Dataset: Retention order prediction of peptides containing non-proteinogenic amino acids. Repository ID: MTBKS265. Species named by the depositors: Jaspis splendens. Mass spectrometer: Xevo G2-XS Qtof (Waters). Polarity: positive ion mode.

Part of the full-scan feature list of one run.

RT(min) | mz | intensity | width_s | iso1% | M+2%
12.76 | 284.910 | 1.9e3 | 1 | - | -
12.76 | 532.352 | 1.0e3 | 1 | - | -
12.76 | 286.904 | 7.3e2 | 1 | - | -
12.76 | 184.986 | 3.7e4 | 1 | 7 | 38
12.76 | 143.959 | 3.5e4 | 1 | - | -
12.76 | 140.995 | 1.9e4 | 1 | - | -
12.76 | 99.969 | 1.8e4 | 1 | - | -
12.76 | 145.954 | 1.4e4 | 1 | 6 | 12
12.76 | 142.990 | 7.5e3 | 1 | - | -
12.76 | 101.964 | 6.3e3 | 1 | - | -
12.76 | 223.988 | 4.8e3 | 4 | 18 | -
12.76 | 302.897 | 4.0e3 | 2 | - | -
12.76 | 85.076 | 2.7e3 | 1 | - | -
12.76 | 188.978 | 1.6e3 | 1 | - | -
12.76 | 187.979 | 1.2e3 | 1 | - | -
12.76 | 69.992 | 1.2e3 | 1 | - | -
12.76 | 100.958 | 9.9e2 | 1 | - | -
12.76 | 90.507 | 4.3e4 | 0 | - | -
12.76 | 111.021 | 3.3e4 | 2 | - | -
12.76 | 91.505 | 1.8e4 | 0 | - | -
12.76 | 139.988 | 1.6e4 | 1 | - | -
12.76 | 112.018 | 1.3e4 | 2 | - | -
12.76 | 99.512 | 1.0e4 | 2 | - | -
12.76 | 141.983 | 7.5e3 | 1 | - | -
12.76 | 115.964 | 5.8e3 | 1 | - | -
12.76 | 138.975 | 4.9e3 | 2 | - | -
12.76 | 100.509 | 4.5e3 | 1 | - | -
12.76 | 98.962 | 4.1e3 | 1 | - | -
12.76 | 111.521 | 3.3e3 | 1 | - | -
12.76 | 91.008 | 3.2e3 | 0 | - | -
12.76 | 69.995 | 2.5e3 | 1 | - | -
12.76 | 89.507 | 2.5e3 | 1 | - | -
12.76 | 92.503 | 2.2e3 | 0 | - | -
12.76 | 117.959 | 2.0e3 | 1 | - | -
12.76 | 113.016 | 2.0e3 | 1 | - | -
12.76 | 92.005 | 1.8e3 | 0 | - | -
12.76 | 112.519 | 1.6e3 | 1 | - | -
12.76 | 125.972 | 1.4e3 | 1 | - | -
12.76 | 261.872 | 1.2e3 | 2 | - | -
12.76 | 144.988 | 1.2e3 | 1 | - | -
12.76 | 103.964 | 9.0e2 | 1 | - | -
12.76 | 101.509 | 8.0e2 | 1 | - | -
12.76 | 101.011 | 7.0e2 | 1 | - | -
12.76 | 114.956 | 6.8e2 | 1 | - | -
12.76 | 289.889 | 6.7e2 | 1 | - | -
12.77 | 250.863 | 2.2e3 | 1 | - | -
12.77 | 304.892 | 1.7e3 | 2 | - | -
12.77 | 252.859 | 1.6e3 | 1 | - | -
12.77 | 295.886 | 1.3e3 | 1 | - | -
12.77 | 89.007 | 8.7e2 | 1 | - | -
12.77 | 85.082 | 8.4e2 | 2 | - | -
12.77 | 291.890 | 3.8e3 | 1 | 16 | 57
12.77 | 274.901 | 1.4e3 | 2 | - | -
12.77 | 303.895 | 8.1e2 | 2 | - | -
12.77 | 153.959 | 8.6e2 | 1 | - | -
12.77 | 273.893 | 7.7e2 | 1 | - | -
12.78 | 144.960 | 8.9e2 | 1 | - | -
12.78 | 256.915 | 6.9e2 | 1 | - | -
12.78 | 178.992 | 1.1e3 | 2 | - | -
12.78 | 92.009 | 8.1e2 | 1 | - | -
12.78 | 261.869 | 7.9e2 | 2 | - | -
12.78 | 100.510 | 3.5e3 | 1 | - | -
12.78 | 284.908 | 7.6e2 | 1 | - | -
12.78 | 125.968 | 6.8e2 | 1 | - | -
12.79 | 182.962 | 8.7e3 | 5 | 19 | -
12.79 | 137.964 | 1.8e3 | 3 | - | -
12.79 | 195.995 | 7.6e2 | 2 | - | -
12.79 | 154.966 | 2.7e3 | 6 | - | -
12.79 | 195.991 | 7.3e2 | 3 | - | -
12.80 | 138.980 | 9.3e2 | 1 | - | -
12.80 | 125.964 | 7.7e2 | 2 | - | -
12.81 | 99.971 | 9.2e2 | 1 | - | -
12.84 | 91.507 | 1.3e3 | 1 | - | -
12.84 | 99.518 | 1.0e3 | 1 | - | -
12.84 | 184.982 | 7.3e2 | 1 | - | -
12.85 | 98.513 | 1.2e3 | 1 | - | -
12.85 | 140.951 | 1.3e3 | 5 | - | -
12.85 | 98.511 | 9.9e2 | 2 | - | -
12.86 | 108.961 | 1.0e3 | 6 | - | -
12.86 | 144.982 | 7.9e2 | 5 | 9 | -
12.86 | 126.970 | 7.4e2 | 7 | - | -
12.87 | 149.988 | 7.0e2 | 4 | - | -
12.87 | 89.512 | 1.6e3 | 2 | - | -
12.87 | 159.967 | 6.9e2 | 2 | - | -
12.88 | 158.963 | 1.4e3 | 1 | - | -
12.88 | 98.512 | 1.4e3 | 1 | - | -
12.88 | 328.890 | 6.8e2 | 1 | - | -
12.89 | 300.897 | 8.8e2 | 4 | - | -
12.90 | 300.900 | 1.1e3 | 0 | - | -
12.90 | 300.894 | 1.1e3 | 2 | - | -
12.91 | 97.972 | 7.5e2 | 1 | - | -
12.91 | 99.512 | 8.5e2 | 5 | - | -
12.92 | 186.956 | 8.9e2 | 1 | - | -
12.92 | 140.955 | 8.3e2 | 3 | - | -
12.93 | 138.973 | 8.2e2 | 2 | - | -
12.93 | 186.959 | 9.3e2 | 1 | - | -
12.93 | 99.515 | 8.2e2 | 1 | - | -
12.94 | 159.967 | 8.6e2 | 2 | - | -
12.95 | 241.884 | 1.2e3 | 6 | - | -
12.95 | 223.991 | 7.5e2 | 1 | - | -
